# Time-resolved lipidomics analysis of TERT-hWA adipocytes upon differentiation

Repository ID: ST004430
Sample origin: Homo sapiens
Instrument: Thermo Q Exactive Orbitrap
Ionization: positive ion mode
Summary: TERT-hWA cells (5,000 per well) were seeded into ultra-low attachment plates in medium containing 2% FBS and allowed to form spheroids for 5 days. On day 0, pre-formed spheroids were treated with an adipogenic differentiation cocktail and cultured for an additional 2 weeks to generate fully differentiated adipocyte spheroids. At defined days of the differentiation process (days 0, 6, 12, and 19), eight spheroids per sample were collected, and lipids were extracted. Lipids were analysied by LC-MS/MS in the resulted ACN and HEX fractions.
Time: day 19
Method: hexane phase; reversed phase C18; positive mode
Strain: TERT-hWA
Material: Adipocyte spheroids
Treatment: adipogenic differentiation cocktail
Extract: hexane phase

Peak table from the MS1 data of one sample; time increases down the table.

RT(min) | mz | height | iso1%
33.01 | 508.8588 | 2.7e4 | -
33.01 | 618.8399 | 2.6e4 | -
33.01 | 520.8333 | 2.6e4 | -
33.01 | 448.8274 | 2.6e4 | -
33.01 | 355.2874 | 2.5e4 | -
33.01 | 277.1765 | 2.5e4 | -
33.01 | 380.8397 | 2.4e4 | -
33.01 | 274.9427 | 2.0e4 | -
33.01 | 494.8319 | 2.0e4 | -
33.01 | 516.8153 | 2.0e4 | -
33.01 | 562.8194 | 1.8e4 | -
33.01 | 312.8521 | 1.8e4 | -
33.01 | 714.7804 | 1.5e4 | -
33.01 | 630.8069 | 1.5e4 | -
33.01 | 838.7798 | 1.3e4 | -
33.01 | 398.8916 | 1.2e4 | -
33.01 | 522.9014 | 1.0e4 | -
33.06 | 492.8856 | 7.7e4 | -
33.06 | 442.8283 | 6.0e4 | -
33.06 | 560.8731 | 5.5e4 | -
33.06 | 510.8164 | 4.0e4 | -
33.06 | 358.8549 | 3.1e4 | -
33.06 | 634.8190 | 2.8e4 | -
33.06 | 578.8045 | 2.6e4 | -
33.06 | 426.8434 | 2.3e4 | -
33.06 | 770.7931 | 2.0e4 | -
33.06 | 702.8055 | 1.9e4 | -
33.06 | 606.8668 | 1.5e4 | -
33.06 | 674.8540 | 1.3e4 | -
33.06 | 360.8516 | 1.2e4 | -
33.06 | 650.7912 | 1.2e4 | -
33.06 | 330.9040 | 1.1e4 | -
33.06 | 450.8232 | 1.1e4 | -
33.06 | 458.8023 | 1.1e4 | -
33.06 | 304.0252 | 1.0e4 | -
33.06 | 500.7883 | 1.0e4 | -
33.06 | 348.8869 | 9.7e3 | -
33.06 | 328.2341 | 9.4e3 | -
33.06 | 318.9384 | 8.8e3 | -
33.10 | 374.8402 | 7.1e4 | -
33.10 | 346.8897 | 5.9e4 | -
33.10 | 566.8307 | 3.8e4 | -
33.10 | 322.8266 | 1.9e4 | -
33.10 | 556.8075 | 1.5e4 | -
33.10 | 516.7733 | 1.3e4 | -
33.10 | 624.7958 | 1.3e4 | -
33.10 | 582.8035 | 1.2e4 | -
33.10 | 432.8001 | 1.2e4 | -
33.10 | 776.7504 | 1.2e4 | -
33.10 | 692.7828 | 1.1e4 | -
33.10 | 386.9259 | 1.1e4 | -
33.10 | 454.9136 | 1.1e4 | -
33.10 | 386.7960 | 1.1e4 | -
33.10 | 390.8144 | 1.0e4 | -
33.10 | 262.9164 | 1.0e4 | -
33.10 | 404.8487 | 8.8e3 | -
33.10 | 454.7843 | 8.3e3 | -
33.10 | 377.8421 | 7.3e3 | -
33.15 | 414.8781 | 4.7e4 | -
33.15 | 470.8922 | 2.7e4 | -
33.15 | 420.8345 | 2.3e4 | -
33.15 | 572.7879 | 2.1e4 | -
33.15 | 488.8196 | 1.4e4 | -
33.15 | 680.8113 | 1.1e4 | -
33.15 | 708.7621 | 1.1e4 | -
33.15 | 317.8866 | 1.0e4 | -
33.15 | 690.8319 | 9.7e3 | -
33.15 | 285.8912 | 9.5e3 | -
33.15 | 520.7727 | 9.4e3 | -
33.15 | 472.8367 | 8.7e3 | -
33.15 | 528.8572 | 7.7e3 | -
33.15 | 366.8084 | 7.6e3 | -
33.19 | 278.9017 | 6.5e4 | 13
33.19 | 538.8794 | 2.1e4 | -
33.19 | 612.8234 | 1.4e4 | -
33.19 | 308.8484 | 1.0e4 | -
33.19 | 588.7608 | 7.7e3 | -
33.24 | 352.8465 | 3.4e4 | -
33.24 | 270.9718 | 2.9e4 | -
33.24 | 408.8605 | 1.7e4 | -
33.24 | 696.7887 | 1.2e4 | -
33.24 | 472.7954 | 8.2e3 | -
33.28 | 402.9036 | 3.5e4 | 26
33.28 | 330.8637 | 2.9e4 | -
33.28 | 476.8487 | 2.7e4 | 31
33.28 | 482.8039 | 1.5e4 | -
33.28 | 448.7850 | 1.3e4 | -
33.28 | 578.7446 | 1.2e4 | -
33.28 | 394.9736 | 8.7e3 | -
33.28 | 644.7745 | 6.8e3 | -
33.28 | 624.7336 | 6.7e3 | -
33.33 | 420.9013 | 1.0e4 | -
33.33 | 414.8177 | 8.5e3 | -
33.33 | 702.7460 | 8.0e3 | -
33.33 | 283.8675 | 8.0e3 | -
33.37 | 584.7000 | 1.1e4 | -
33.37 | 341.9786 | 9.2e3 | -
33.42 | 326.9865 | 1.6e4 | -
33.42 | 381.8997 | 1.6e4 | -
33.42 | 300.0250 | 1.3e4 | -
